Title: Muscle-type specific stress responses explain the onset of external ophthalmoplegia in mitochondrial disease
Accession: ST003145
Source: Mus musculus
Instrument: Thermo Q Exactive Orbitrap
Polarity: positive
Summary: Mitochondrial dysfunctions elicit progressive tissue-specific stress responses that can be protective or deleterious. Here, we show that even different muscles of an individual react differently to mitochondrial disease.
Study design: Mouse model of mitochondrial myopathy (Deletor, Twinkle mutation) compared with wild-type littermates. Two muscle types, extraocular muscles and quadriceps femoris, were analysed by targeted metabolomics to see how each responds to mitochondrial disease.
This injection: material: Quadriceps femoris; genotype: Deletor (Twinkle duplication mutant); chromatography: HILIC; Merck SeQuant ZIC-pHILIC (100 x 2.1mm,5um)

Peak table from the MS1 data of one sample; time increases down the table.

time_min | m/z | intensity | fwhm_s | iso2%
11.16 | 137.041 | 8.1e5 | 8 | -
11.16 | 320.092 | 4.8e5 | 17 | -
11.16 | 87.262 | 4.7e5 | 14 | -
11.16 | 137.004 | 2.6e5 | 10 | -
11.18 | 77.454 | 1.6e6 | 12 | -
11.18 | 119.035 | 5.0e5 | 10 | -
11.18 | 77.453 | 4.7e5 | 12 | -
11.18 | 77.566 | 3.2e5 | 9 | -
11.18 | 462.113 | 1.3e5 | 15 | -
11.20 | 233.067 | 1.9e6 | 14 | -
11.20 | 138.043 | 1.8e6 | 13 | -
11.20 | 98.984 | 6.1e5 | 13 | -
11.20 | 578.090 | 1.3e5 | 15 | -
11.22 | 349.073 | 1.5e6 | 12 | -
11.22 | 349.084 | 1.0e6 | 13 | -
11.22 | 97.027 | 7.0e5 | 14 | -
11.22 | 349.020 | 5.2e5 | 8 | -
11.22 | 241.049 | 4.7e5 | 12 | -
11.22 | 195.006 | 3.1e5 | 8 | -
11.22 | 98.032 | 2.4e5 | 10 | -
11.22 | 430.061 | 1.9e5 | 16 | -
11.24 | 231.027 | 2.6e6 | 16 | -
11.24 | 490.074 | 2.3e6 | 9 | -
11.24 | 371.037 | 6.6e5 | 20 | -
11.24 | 366.081 | 5.1e5 | 13 | -
11.24 | 233.113 | 4.4e5 | 9 | -
11.24 | 115.039 | 3.3e5 | 12 | -
11.24 | 180.087 | 2.8e5 | 9 | -
11.24 | 137.089 | 2.7e5 | 13 | -
11.24 | 150.092 | 2.3e5 | 16 | -
11.24 | 384.151 | 1.7e5 | 13 | -
11.24 | 158.081 | 1.6e5 | 93 | -
11.24 | 192.033 | 1.3e5 | 20 | -
11.24 | 124.041 | 1.2e5 | 11 | -
11.26 | 133.074 | 1.3e6 | 6 | -
11.26 | 394.113 | 9.1e5 | 20 | -
11.26 | 474.069 | 4.3e5 | 6 | -
11.26 | 221.077 | 3.3e5 | 12 | -
11.26 | 162.113 | 2.2e5 | 8 | -
11.26 | 338.077 | 2.1e5 | 6 | -
11.26 | 228.118 | 1.6e5 | 11 | -
11.26 | 389.009 | 1.5e5 | 6 | -
11.26 | 413.053 | 1.4e5 | 7 | -
11.28 | 452.118 | 3.3e5 | 19 | -
11.30 | 166.046 | 2.4e5 | 42 | -
11.30 | 672.106 | 2.2e5 | 8 | -
11.30 | 261.120 | 1.9e5 | 11 | -
11.30 | 290.146 | 1.4e5 | 8 | -
11.32 | 147.077 | 2.4e6 | 9 | -
11.32 | 126.022 | 1.8e6 | 5 | -
11.32 | 81.045 | 6.6e5 | 11 | -
11.32 | 110.071 | 5.9e5 | 6 | -
11.32 | 100.076 | 5.4e5 | 14 | -
11.32 | 112.050 | 2.4e5 | 6 | -
11.32 | 212.085 | 2.0e5 | 7 | -
11.32 | 111.092 | 2.0e5 | 5 | -
11.32 | 141.051 | 2.0e5 | 37 | -
11.32 | 106.050 | 1.9e5 | 8 | -
11.32 | 102.128 | 1.9e5 | 6 | -
11.32 | 121.069 | 1.9e5 | 7 | -
11.32 | 157.074 | 1.9e5 | 12 | -
11.32 | 143.118 | 1.9e5 | 15 | -
11.32 | 243.109 | 1.8e5 | 7 | -
11.32 | 102.055 | 1.6e5 | 14 | -
11.32 | 95.060 | 1.5e5 | 15 | -
11.32 | 262.151 | 1.4e5 | 7 | -
11.32 | 143.049 | 1.4e5 | 6 | -
11.32 | 100.112 | 1.3e5 | 4 | -
11.32 | 139.018 | 1.2e5 | 6 | -
11.34 | 213.016 | 2.2e6 | 11 | -
11.34 | 175.083 | 1.6e6 | 9 | -
11.34 | 304.162 | 2.6e5 | 8 | -
11.34 | 212.087 | 2.5e5 | 7 | -
11.34 | 254.043 | 1.9e5 | 8 | -
11.34 | 284.197 | 1.7e5 | 8 | -
11.34 | 289.162 | 1.7e5 | 8 | -
11.34 | 58.065 | 1.5e5 | 26 | -
11.34 | 268.983 | 1.5e5 | 7 | -
11.34 | 257.153 | 1.3e5 | 5 | -
11.34 | 300.646 | 1.3e5 | 28 | -
11.36 | 248.053 | 1.6e6 | 19 | 11
11.36 | 219.098 | 7.1e5 | 8 | -
11.36 | 205.082 | 4.3e5 | 12 | -
11.36 | 461.046 | 1.4e5 | 6 | -
11.38 | 447.032 | 1.7e6 | 9 | -
11.38 | 335.074 | 8.3e5 | 8 | -
11.38 | 276.156 | 4.8e5 | 13 | -
11.38 | 276.085 | 2.2e5 | 7 | -
11.39 | 389.132 | 3.6e5 | 12 | -
11.39 | 545.009 | 1.8e5 | 12 | -
11.39 | 205.005 | 1.2e5 | 72 | -
11.41 | 116.011 | 1.3e6 | 5 | -
11.43 | 300.984 | 3.9e5 | 32 | 14
11.43 | 219.134 | 3.2e5 | 8 | -
11.43 | 262.140 | 1.8e5 | 16 | -
11.43 | 263.053 | 1.5e5 | 8 | -
11.43 | 259.957 | 1.5e5 | 37 | -
11.43 | 524.209 | 1.3e5 | 17 | -
11.47 | 132.073 | 2.6e5 | 17 | -
11.49 | 196.961 | 1.2e6 | 19 | -
11.49 | 98.984 | 6.6e5 | 21 | -
11.49 | 329.005 | 5.5e5 | 26 | -
11.49 | 327.008 | 5.5e5 | 25 | -
11.49 | 193.144 | 5.1e5 | 37 | -
11.49 | 195.123 | 4.5e5 | 33 | -
11.49 | 306.264 | 3.9e5 | 14 | -
11.49 | 151.097 | 2.9e5 | 17 | -
11.49 | 371.316 | 2.9e5 | 24 | -
11.49 | 325.113 | 2.2e5 | 20 | -
11.49 | 279.159 | 1.9e5 | 50 | -
11.49 | 163.112 | 1.8e5 | 18 | -
11.49 | 235.154 | 1.5e5 | 19 | -
11.49 | 168.123 | 1.5e5 | 25 | -
11.49 | 204.123 | 1.4e5 | 17 | -
11.49 | 505.177 | 1.2e5 | 17 | -
11.49 | 388.342 | 1.2e5 | 13 | -
11.51 | 522.203 | 2.6e6 | 18 | -
11.51 | 447.068 | 1.1e6 | 8 | -
11.51 | 311.965 | 9.4e5 | 17 | -
11.51 | 409.942 | 8.7e5 | 17 | -
11.51 | 507.919 | 7.1e5 | 14 | -
11.51 | 392.915 | 6.7e5 | 18 | -
11.51 | 213.988 | 6.4e5 | 19 | -
11.51 | 414.884 | 6.0e5 | 23 | 15
11.51 | 603.154 | 5.3e5 | 13 | -
11.51 | 294.938 | 5.1e5 | 19 | -
11.51 | 336.894 | 3.9e5 | 26 | -
11.51 | 357.934 | 3.9e5 | 24 | -
11.51 | 490.892 | 3.3e5 | 15 | -
11.51 | 605.896 | 2.8e5 | 14 | -
11.51 | 331.002 | 1.6e5 | 18 | -
11.51 | 487.166 | 1.4e5 | 19 | -
11.51 | 588.869 | 1.3e5 | 15 | -
11.51 | 213.160 | 1.3e5 | 33 | -
11.53 | 83.060 | 2.4e6 | 6 | -
11.55 | 116.011 | 1.4e6 | 17 | -
11.55 | 72.081 | 5.1e5 | 159 | -
11.55 | 140.011 | 1.4e5 | 21 | -
11.55 | 101.060 | 1.3e5 | 37 | -
11.55 | 433.887 | 1.3e5 | 26 | -
11.59 | 191.066 | 1.2e6 | 10 | -
11.61 | 261.037 | 1.4e5 | 11 | -
11.63 | 416.861 | 3.2e5 | 26 | -
11.63 | 273.037 | 2.9e5 | 11 | -
11.63 | 353.921 | 1.8e5 | 23 | -
11.63 | 358.172 | 1.3e5 | 11 | -
11.65 | 171.005 | 9.0e5 | 10 | -
11.65 | 400.145 | 2.6e5 | 10 | -
11.65 | 188.032 | 1.7e5 | 10 | -
11.67 | 171.149 | 9.6e5 | 71 | -
11.67 | 203.007 | 9.5e5 | 72 | -
11.67 | 217.107 | 5.1e5 | 46 | -
11.67 | 256.928 | 4.1e5 | 26 | -
11.67 | 219.005 | 3.6e5 | 8 | -
11.67 | 176.962 | 3.4e5 | 14 | -
11.67 | 198.185 | 2.4e5 | 45 | -
11.67 | 427.095 | 2.3e5 | 12 | -
11.67 | 196.170 | 1.9e5 | 51 | -
11.67 | 228.232 | 1.8e5 | 49 | -
11.67 | 190.119 | 1.8e5 | 11 | -
11.67 | 173.081 | 1.4e5 | 29 | -
11.67 | 199.181 | 1.3e5 | 48 | -
11.69 | 281.600 | 2.5e5 | 8 | -
11.69 | 218.125 | 1.6e5 | 10 | -
11.71 | 137.046 | 1.4e6 | 11 | -
11.73 | 198.097 | 2.7e5 | 10 | -
11.75 | 291.130 | 1.1e6 | 10 | -
11.75 | 619.257 | 1.4e5 | 9 | -
11.77 | 584.089 | 4.0e5 | 11 | -
11.77 | 405.010 | 2.5e5 | 11 | -
11.77 | 422.036 | 1.3e5 | 11 | -
11.81 | 362.120 | 2.9e5 | 11 | -
11.85 | 83.060 | 2.5e6 | 20 | -
11.85 | 59.061 | 2.1e6 | 46 | -
11.85 | 431.178 | 1.5e5 | 11 | -
11.85 | 538.084 | 1.4e5 | 10 | -
11.85 | 309.166 | 1.2e5 | 14 | -
11.91 | 462.043 | 4.3e5 | 11 | -
11.91 | 402.021 | 1.3e5 | 11 | -
11.91 | 218.984 | 1.3e5 | 32 | -
11.93 | 152.057 | 1.9e6 | 12 | -
11.93 | 214.100 | 1.7e5 | 26 | -
11.93 | 212.104 | 1.4e5 | 20 | -
11.93 | 58.065 | 1.4e5 | 29 | -
11.93 | 249.108 | 1.3e5 | 7 | -
11.95 | 142.086 | 1.4e5 | 14 | -
11.97 | 386.047 | 1.3e5 | 11 | -
11.99 | 104.071 | 1.8e6 | 30 | -
12.01 | 349.172 | 1.7e5 | 14 | -
12.01 | 484.277 | 1.4e5 | 13 | -
12.03 | 83.060 | 2.5e6 | 13 | -
12.03 | 61.040 | 2.1e6 | 70 | -
12.03 | 123.055 | 1.7e6 | 14 | -
12.03 | 90.055 | 1.3e6 | 58 | -
12.03 | 137.046 | 1.3e6 | 35 | -
12.03 | 277.103 | 2.6e5 | 9 | -
12.05 | 278.064 | 3.5e5 | 12 | -
12.09 | 59.061 | 2.0e6 | 5 | -
12.09 | 261.037 | 4.8e5 | 12 | -
12.11 | 148.061 | 1.3e6 | 10 | 3
12.11 | 263.088 | 4.9e5 | 9 | -
12.11 | 269.117 | 2.2e5 | 11 | -
12.11 | 287.088 | 1.7e5 | 9 | -
12.11 | 243.650 | 1.4e5 | 11 | -
12.11 | 408.161 | 1.3e5 | 10 | -
12.13 | 350.156 | 2.7e6 | 10 | 2
12.13 | 59.061 | 2.0e6 | 8 | -
12.13 | 262.140 | 3.4e5 | 11 | -
12.13 | 343.054 | 3.0e5 | 10 | -
12.13 | 307.084 | 2.4e5 | 12 | -
12.13 | 327.080 | 1.9e5 | 8 | -
12.13 | 212.087 | 1.2e5 | 17 | -
12.13 | 76.076 | 1.2e5 | 21 | -
12.17 | 613.160 | 5.2e5 | 12 | 10
12.17 | 157.074 | 1.6e5 | 57 | -
12.25 | 249.072 | 3.3e5 | 10 | -
12.25 | 89.071 | 1.7e5 | 48 | -
12.27 | 114.066 | 2.7e6 | 6 | -
12.29 | 291.082 | 1.8e5 | 8 | -
12.29 | 336.140 | 1.5e5 | 10 | -
12.31 | 205.155 | 2.2e5 | 14 | -
12.33 | 238.038 | 2.3e5 | 10 | -
12.37 | 277.103 | 6.6e5 | 10 | -
12.38 | 259.093 | 2.4e5 | 10 | -
12.40 | 132.138 | 3.6e5 | 17 | -
12.44 | 590.090 | 1.3e5 | 11 | -
12.46 | 263.088 | 4.6e5 | 8 | -
12.46 | 284.197 | 4.2e5 | 51 | -
12.46 | 299.172 | 1.5e5 | 11 | -
12.48 | 59.061 | 2.0e6 | 11 | -
12.48 | 104.071 | 1.9e6 | 18 | -
12.48 | 61.040 | 1.7e6 | 13 | -
12.48 | 90.055 | 1.1e6 | 25 | -
12.48 | 308.020 | 1.7e5 | 7 | -
12.48 | 245.077 | 1.6e5 | 7 | -
12.50 | 255.145 | 6.0e5 | 15 | -
12.50 | 144.982 | 1.8e5 | 173 | -
12.50 | 58.065 | 1.5e5 | 66 | -
12.54 | 249.072 | 9.5e5 | 11 | -
12.60 | 375.224 | 1.7e5 | 11 | -
12.62 | 188.116 | 1.1e6 | 5 | -
12.62 | 338.031 | 2.7e5 | 10 | -
12.66 | 127.106 | 2.2e5 | 21 | -
12.66 | 109.076 | 1.8e5 | 23 | -
12.72 | 104.071 | 1.7e6 | 12 | -
12.72 | 123.055 | 1.5e6 | 31 | -
12.78 | 248.022 | 2.5e5 | 8 | -
12.78 | 133.028 | 2.2e5 | 8 | -
12.78 | 116.011 | 1.3e5 | 18 | -
12.80 | 59.061 | 2.0e6 | 11 | -
12.80 | 123.055 | 1.3e6 | 17 | -
12.80 | 175.144 | 5.2e5 | 14 | -
12.80 | 90.091 | 3.0e5 | 24 | -
12.80 | 202.997 | 1.3e5 | 11 | -
12.90 | 210.061 | 2.8e5 | 14 | -
12.92 | 151.080 | 1.6e5 | 11 | -
12.94 | 297.057 | 1.8e5 | 23 | -
12.94 | 256.030 | 1.6e5 | 26 | 14
12.96 | 301.153 | 1.7e6 | 13 | -
12.96 | 137.046 | 5.9e5 | 25 | -
13.00 | 464.082 | 9.0e5 | 10 | 3
13.00 | 126.103 | 5.8e5 | 8 | -
13.02 | 83.060 | 2.1e6 | 12 | -
13.02 | 61.040 | 1.7e6 | 43 | -
13.02 | 131.118 | 1.8e5 | 33 | -
13.08 | 123.055 | 1.2e6 | 14 | -
13.08 | 87.092 | 3.6e5 | 21 | -
13.10 | 132.077 | 2.2e6 | 36 | -
13.10 | 148.097 | 6.6e5 | 15 | -
13.10 | 215.016 | 2.0e5 | 33 | -
13.18 | 420.125 | 1.5e5 | 10 | -
13.24 | 123.040 | 1.5e6 | 63 | -
13.28 | 83.060 | 2.2e6 | 12 | -
13.28 | 104.071 | 2.1e6 | 39 | -
13.38 | 83.060 | 2.5e6 | 24 | -
13.38 | 59.061 | 2.1e6 | 23 | -
13.50 | 203.007 | 1.5e6 | 83 | -
13.50 | 60.081 | 5.9e5 | 5 | -
13.50 | 58.065 | 4.5e5 | 5 | -
13.50 | 139.123 | 3.7e5 | 187 | -
13.50 | 214.647 | 3.7e5 | 5 | -
13.50 | 193.134 | 2.0e5 | 23 | -
13.50 | 212.104 | 1.8e5 | 12 | -
13.50 | 212.085 | 1.5e5 | 17 | -
13.54 | 59.061 | 2.0e6 | 5 | -
13.56 | 58.065 | 1.4e6 | 5 | -
13.56 | 88.076 | 4.8e5 | 25 | -
13.60 | 83.060 | 2.4e6 | 13 | -
13.60 | 61.040 | 1.7e6 | 16 | -
13.60 | 104.135 | 7.6e5 | 7 | -
13.60 | 259.957 | 1.7e5 | 54 | -
13.60 | 111.092 | 1.5e5 | 12 | -
13.60 | 244.033 | 1.5e5 | 36 | -
13.60 | 173.081 | 1.4e5 | 21 | -
13.61 | 137.046 | 6.4e5 | 53 | -
13.61 | 221.017 | 1.5e5 | 43 | -
13.61 | 104.085 | 1.3e5 | 20 | -
13.63 | 81.045 | 3.3e5 | 119 | -
13.63 | 357.934 | 2.9e5 | 35 | -
13.63 | 414.884 | 2.7e5 | 60 | -
13.65 | 123.055 | 1.5e6 | 38 | -
13.65 | 104.117 | 5.1e5 | 16 | -
13.65 | 148.097 | 2.4e5 | 23 | -
13.65 | 313.176 | 1.4e5 | 15 | -
13.67 | 205.004 | 2.4e5 | 33 | -
13.69 | 105.105 | 1.9e6 | 6 | -
13.69 | 157.080 | 2.7e5 | 42 | -
13.69 | 190.157 | 1.5e5 | 12 | -
13.69 | 84.044 | 1.3e5 | 22 | -
13.71 | 157.097 | 6.1e5 | 16 | -
13.71 | 233.150 | 3.7e5 | 12 | -
13.73 | 105.104 | 1.7e6 | 19 | -
13.73 | 104.078 | 1.2e6 | 9 | -
13.73 | 300.984 | 4.7e5 | 38 | -
13.73 | 86.096 | 2.5e5 | 27 | -
13.73 | 348.232 | 2.1e5 | 18 | -
13.73 | 218.984 | 1.7e5 | 30 | -
13.73 | 144.138 | 1.4e5 | 18 | -
13.73 | 140.118 | 1.4e5 | 18 | -
13.73 | 260.997 | 1.3e5 | 25 | -
13.75 | 88.076 | 6.9e5 | 21 | -
13.75 | 59.073 | 6.9e5 | 19 | -
13.77 | 86.060 | 3.5e5 | 32 | -
13.77 | 130.086 | 3.0e5 | 19 | -
13.77 | 139.988 | 1.5e5 | 20 | -
13.77 | 111.092 | 1.3e5 | 12 | -
13.81 | 83.060 | 2.3e6 | 14 | -
13.81 | 104.136 | 8.8e5 | 7 | -
13.81 | 104.118 | 4.9e5 | 6 | -
13.81 | 104.095 | 4.4e5 | 9 | -
13.81 | 229.174 | 1.4e5 | 16 | -
13.81 | 148.114 | 1.2e5 | 22 | -
13.83 | 347.229 | 1.1e6 | 20 | -
13.83 | 369.250 | 4.0e5 | 18 | -
13.83 | 191.139 | 3.3e5 | 12 | -
13.83 | 166.065 | 1.3e5 | 58 | -
13.85 | 185.128 | 2.7e5 | 7 | -
13.85 | 103.995 | 2.0e5 | 18 | -
13.85 | 401.239 | 1.5e5 | 14 | -
13.85 | 138.027 | 1.2e5 | 23 | -
13.87 | 123.040 | 2.2e6 | 82 | -
13.87 | 164.067 | 7.6e5 | 460 | -
13.89 | 228.171 | 9.6e5 | 18 | -
13.89 | 340.223 | 5.3e5 | 19 | -
13.89 | 229.155 | 4.3e5 | 16 | -
13.89 | 183.149 | 3.0e5 | 18 | -
13.89 | 70.065 | 2.3e5 | 21 | -
13.91 | 82.014 | 2.4e5 | 419 | -
13.95 | 84.064 | 1.3e5 | 51 | -
13.97 | 133.097 | 2.5e6 | 15 | -
13.97 | 58.065 | 7.5e5 | 9 | -
13.97 | 70.065 | 2.7e5 | 15 | -
13.99 | 61.040 | 1.7e6 | 25 | -
13.99 | 116.071 | 1.1e6 | 21 | -
13.99 | 218.150 | 6.1e5 | 15 | -
13.99 | 115.087 | 4.2e5 | 19 | -
13.99 | 357.267 | 1.6e5 | 8 | -
14.00 | 177.087 | 1.9e5 | 20 | -
14.02 | 60.081 | 5.2e5 | 8 | -
14.12 | 59.061 | 2.1e6 | 13 | -
14.12 | 104.071 | 2.0e6 | 51 | -
14.12 | 83.060 | 1.9e6 | 14 | -
14.12 | 76.076 | 4.7e5 | 17 | -
14.12 | 231.969 | 2.1e5 | 27 | -
14.20 | 141.051 | 3.7e5 | 85 | -
14.26 | 156.077 | 1.8e6 | 13 | -
14.26 | 123.055 | 1.4e6 | 12 | -
14.26 | 74.095 | 2.3e5 | 5 | -
14.38 | 161.129 | 1.2e6 | 14 | -
14.38 | 189.135 | 4.6e5 | 18 | -
14.46 | 123.055 | 1.1e6 | 5 | -
14.46 | 244.141 | 1.8e5 | 18 | -
14.48 | 156.077 | 1.5e6 | 32 | -
14.56 | 246.156 | 2.7e5 | 13 | -
14.58 | 112.087 | 1.0e6 | 7 | -
14.66 | 112.087 | 1.6e6 | 5 | -
14.70 | 199.132 | 1.3e5 | 8 | -
14.72 | 104.071 | 1.3e6 | 5 | -
14.72 | 193.132 | 8.7e5 | 10 | -
14.74 | 59.061 | 1.9e6 | 6 | -
14.76 | 123.040 | 2.2e6 | 10 | -
14.76 | 61.040 | 1.5e6 | 13 | -
14.80 | 137.046 | 4.5e5 | 96 | -
14.84 | 123.594 | 5.3e5 | 7 | -
14.92 | 83.060 | 2.0e6 | 24 | -
14.92 | 104.071 | 1.8e6 | 14 | -
14.92 | 123.055 | 1.5e6 | 67 | -
14.92 | 123.594 | 1.3e6 | 8 | -
14.92 | 132.102 | 1.3e6 | 26 | -
14.92 | 60.056 | 6.5e5 | 22 | -
14.92 | 124.041 | 2.7e5 | 44 | -
14.92 | 124.096 | 1.4e5 | 9 | -
14.94 | 59.061 | 2.1e6 | 34 | -
14.94 | 61.040 | 1.7e6 | 12 | -
14.94 | 58.065 | 2.5e5 | 25 | -
14.94 | 290.171 | 2.1e5 | 15 | -
14.94 | 194.139 | 1.4e5 | 19 | -
14.96 | 247.179 | 6.8e5 | 13 | -
14.96 | 229.155 | 4.2e5 | 12 | -
14.96 | 267.059 | 2.9e5 | 28 | -
